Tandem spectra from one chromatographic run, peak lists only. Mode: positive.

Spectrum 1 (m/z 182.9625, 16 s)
73.0290 6
116.9879 11
117.9908 4
119.0187 9
131.0186 5
134.9989 75
135.9998 12
136.0755 9
143.0188 4
144.9831 9
153.0095 41
154.0104 4
155.0189 6
158.9724 7
161.0295 9
162.9938 100
163.9947 13
172.9783 16

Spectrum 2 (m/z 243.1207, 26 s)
69.0138 4
70.0654 7
73.9091 4
81.0773 4
84.0813 5
99.0448 4
127.0499 5
160.1237 5
221.9212 5
243.1198 100

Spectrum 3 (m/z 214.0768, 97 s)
84.9599 100
102.9704 31
127.0364 36
158.9281 39
176.9383 70
194.9488 42
204.9339 43
214.0768 89

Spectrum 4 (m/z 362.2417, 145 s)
87.9240 6
124.0758 6
126.1026 5
256.0969 12
345.1054 5
362.2419 100

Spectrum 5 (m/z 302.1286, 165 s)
61.0056 6
74.0695 6
86.0965 7
100.8676 6
238.9038 8
259.0838 8
273.1016 19
302.1282 100

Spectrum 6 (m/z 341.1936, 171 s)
73.9258 4
76.9146 4
136.9886 5
179.9177 5
341.1939 100

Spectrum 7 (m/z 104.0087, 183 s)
60.9869 6
78.9973 17
97.0077 100
99.0033 10

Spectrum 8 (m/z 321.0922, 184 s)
149.0187 100
193.0456 5
235.0550 31
239.1063 7
303.1587 5
321.0959 8

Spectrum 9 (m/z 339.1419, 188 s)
66.9540 10
205.7572 12
209.0785 25
304.0979 10
321.1649 14
339.1451 100

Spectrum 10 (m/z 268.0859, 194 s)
107.0491 23
108.0521 5
122.8917 5
145.0649 5
171.0327 5
209.0492 6
221.0964 8
227.0591 50
228.0616 4
245.0699 100
246.0735 5
249.0903 7
263.0804 38

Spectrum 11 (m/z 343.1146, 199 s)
52.9523 6
57.0369 5
132.9089 7
180.0874 7
303.0778 7
343.1155 100

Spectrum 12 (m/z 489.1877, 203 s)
89.0594 6
144.9809 5
161.8719 5
164.9162 6
173.8150 6
212.2390 6
431.6540 6
489.1871 100

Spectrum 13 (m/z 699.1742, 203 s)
249.0440 9
325.0750 35
343.0856 48
369.0646 91
370.0684 9
387.0756 100
388.0789 11

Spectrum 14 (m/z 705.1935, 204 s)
331.0927 14
332.0960 5
339.0603 4
353.2249 4
375.0816 100
376.0833 10
489.8790 4

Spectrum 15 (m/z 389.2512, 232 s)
59.9642 5
117.0389 5
160.8377 6
185.7747 6
218.0271 6
389.2499 100

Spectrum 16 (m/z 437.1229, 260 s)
72.9267 4
90.0695 5
187.8217 5
199.9673 5
266.2288 6
279.0654 10
280.0692 5
305.8463 5
318.7735 5
333.1133 20
350.6816 5
384.9067 6
394.3542 5
421.8441 6
437.1223 100

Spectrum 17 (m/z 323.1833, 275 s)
59.9266 5
102.0613 6
117.0141 6
123.1166 7
132.1290 6
235.1309 8
254.0982 7
305.1180 11
323.1824 100

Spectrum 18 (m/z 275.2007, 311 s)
54.9825 17
57.0704 17
67.0546 23
70.0654 31
88.0756 31
106.0865 31
117.0411 21
120.1193 22
145.1022 20
147.1165 25
170.9951 19
275.2018 100

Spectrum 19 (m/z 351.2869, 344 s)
57.9152 5
94.8600 6
94.8665 7
170.8685 7
293.1371 15
351.2874 100

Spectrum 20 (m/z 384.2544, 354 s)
84.9081 5
124.0073 5
124.0374 6
152.0682 9
238.2643 6
264.9184 5
270.3248 6
320.2552 47
321.2566 7
384.2546 100

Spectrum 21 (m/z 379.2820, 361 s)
263.0712 18
319.1320 14
379.2816 100

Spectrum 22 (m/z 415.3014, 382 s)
66.0405 2
115.0366 30
119.0856 10
160.8245 3
161.8105 3
305.6931 3
415.3039 100

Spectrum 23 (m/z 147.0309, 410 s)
97.0078 5
123.9645 18
124.0151 100
142.0258 12

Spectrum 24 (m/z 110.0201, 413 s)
67.0547 5
77.9991 9
87.0043 100
88.0043 4
96.0094 11

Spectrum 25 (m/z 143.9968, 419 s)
56.9653 9
62.9295 6
70.0130 18
79.0181 100
84.9599 29
88.0233 72
120.9650 4
121.9664 37
122.0194 26

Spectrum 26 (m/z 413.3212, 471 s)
50.0085 6
95.0857 6
112.9679 6
149.8895 6
301.1430 8
413.3244 100

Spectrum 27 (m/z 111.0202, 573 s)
55.0548 54
69.0451 78
70.0407 80
77.0162 40
83.0607 65
87.0042 100
93.0448 50
93.0700 60

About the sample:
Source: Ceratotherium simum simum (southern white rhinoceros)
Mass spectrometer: Q Exactive
Material: feces
Health: healthy
Extract: methanol-water (1:1)
Sex: female
Method: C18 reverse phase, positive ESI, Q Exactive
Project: SD Zoo - Rhino fecal samples 2019
Tags: Rhino, fecal
Accession: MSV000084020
